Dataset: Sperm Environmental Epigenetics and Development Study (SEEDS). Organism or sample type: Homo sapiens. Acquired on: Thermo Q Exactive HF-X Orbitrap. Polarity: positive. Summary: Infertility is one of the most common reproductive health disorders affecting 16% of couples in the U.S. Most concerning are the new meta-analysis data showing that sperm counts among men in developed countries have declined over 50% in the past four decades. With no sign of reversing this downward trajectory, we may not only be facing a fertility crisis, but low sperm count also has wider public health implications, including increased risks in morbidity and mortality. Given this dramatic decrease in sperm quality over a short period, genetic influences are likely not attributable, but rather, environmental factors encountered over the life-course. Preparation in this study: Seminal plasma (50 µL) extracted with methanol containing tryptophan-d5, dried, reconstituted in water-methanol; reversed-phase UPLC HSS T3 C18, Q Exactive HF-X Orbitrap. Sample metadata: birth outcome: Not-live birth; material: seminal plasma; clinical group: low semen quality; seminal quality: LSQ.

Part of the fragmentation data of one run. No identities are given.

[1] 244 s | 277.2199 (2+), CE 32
m/e = 58.0654, 81.0704, 84.0807, 99.0810, 112.1125, 124.9915, 129.1392, 143.0027, 205.0019, 213.0578, 218.8686, 235.1690, 248.9936, 250.6941, 259.2062, 259.7032, 268.2141, 268.7119
Abundance = 443, 384, 639, 266, 885, 354, 221, 359, 277, 274, 318, 226, 268, 619, 519, 662, 1000, 426

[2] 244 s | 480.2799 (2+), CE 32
m/e = 70.0658, 77.8081, 80.8111, 84.0444, 84.0808, 86.0966, 88.0397, 101.0706, 110.0715, 129.1021, 156.0792, 201.1259, 234.1068, 237.1276, 240.1387, 336.8826, 406.5725, 471.2772
Abundance = 175, 132, 164, 305, 729, 301, 180, 164, 1000, 918, 178, 222, 143, 157, 284, 148, 165, 205

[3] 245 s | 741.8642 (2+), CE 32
m/e = 110.0716, 129.1023, 157.0974, 185.0917, 187.1443, 215.1392, 216.0986, 218.1502, 295.1396, 570.2906, 590.2715, 626.2875, 634.7979, 635.2981, 635.7974, 741.8681, 1268.5913, 1269.5862
Abundance = 132, 124, 81, 47, 525, 78, 59, 75, 45, 58, 68, 59, 1000, 520, 109, 516, 111, 66

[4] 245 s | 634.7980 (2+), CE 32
m/e = 101.0711, 105.0660, 110.0715, 129.1024, 157.0974, 185.0922, 216.0979, 218.1500, 241.0815, 295.1413, 433.2404, 570.2933, 586.2734, 590.2735, 590.7773, 625.7917, 626.2904, 634.7976
Abundance = 80, 46, 163, 156, 89, 50, 63, 71, 29, 42, 32, 43, 41, 83, 53, 64, 79, 1000

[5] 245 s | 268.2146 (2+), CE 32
m/e = 58.0654, 84.0808, 98.0964, 112.1122, 138.6254, 205.1229, 213.1618, 222.1672, 250.6960, 251.1980, 259.2107, 259.7015, 260.2032, 268.2145, 389.2800, 407.2904, 408.2943, 478.3638
Abundance = 284, 310, 57, 387, 54, 72, 144, 95, 304, 96, 75, 1000, 275, 951, 77, 254, 57, 91

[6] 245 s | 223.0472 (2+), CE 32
m/e = 205.0358, 207.0325, 209.0119, 225.0431, 227.0220
Abundance = 12, 154, 49, 1000, 89

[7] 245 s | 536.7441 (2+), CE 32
m/e = 84.0809, 98.0965, 103.1234, 110.0715, 112.1122, 113.1159, 127.1232, 129.1388, 130.1423, 205.1225, 206.1271, 318.2157, 391.2663, 407.2926, 408.2947, 462.3475, 518.4158, 536.7419
Abundance = 584, 276, 119, 287, 1000, 328, 176, 619, 201, 223, 185, 145, 146, 150, 493, 279, 297, 489

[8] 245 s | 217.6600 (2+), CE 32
m/e = 85.0285, 99.0801, 112.1121, 129.1389, 144.1011, 144.9966, 160.9170, 172.1333, 174.9333, 183.9121, 185.0051, 186.9694, 187.9747, 189.0213, 199.9437, 202.9638, 203.0149, 222.1120
Abundance = 148, 235, 469, 158, 147, 168, 174, 1000, 272, 328, 246, 487, 134, 121, 111, 935, 481, 403

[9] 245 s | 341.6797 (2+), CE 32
m/e = 58.0656, 84.0810, 86.0964, 110.0714, 112.1122, 132.1020, 155.1180, 221.1031, 225.1275, 240.1403, 249.0999, 254.1380, 272.7094, 304.6818, 310.6795, 319.6845, 320.1852, 332.7533
Abundance = 113, 281, 486, 612, 262, 155, 116, 152, 189, 420, 103, 200, 155, 129, 125, 1000, 282, 164

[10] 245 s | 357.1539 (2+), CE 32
m/e = 54.2022, 70.0651, 84.0811, 104.2495, 110.0712, 112.1111, 129.1027, 147.0773, 163.6778, 234.9084, 244.1278, 293.3607, 328.8603, 684.7285
Abundance = 215, 281, 340, 172, 469, 275, 350, 656, 208, 209, 1000, 220, 221, 219

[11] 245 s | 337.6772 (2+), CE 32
m/e = 70.0651, 84.0444, 84.0809, 86.0965, 102.0548, 112.1116, 129.1024, 129.1394, 132.1018, 218.8674, 241.0836, 263.0597, 288.1533, 297.1527, 300.7094, 391.2956, 397.1851, 525.2418
Abundance = 245, 1000, 348, 740, 162, 408, 199, 215, 198, 212, 179, 462, 285, 458, 303, 156, 212, 248

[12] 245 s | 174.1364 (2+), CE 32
m/e = 81.9453, 84.9596, 98.9601, 100.9911, 115.0758, 116.9656, 117.9662, 130.9818, 131.9832, 142.0025, 145.9679, 145.9988, 157.9978, 159.0143, 160.0142, 161.0104, 165.0078, 177.9568
Abundance = 33, 43, 43, 34, 40, 41, 51, 40, 64, 38, 55, 45, 60, 115, 1000, 207, 37, 39
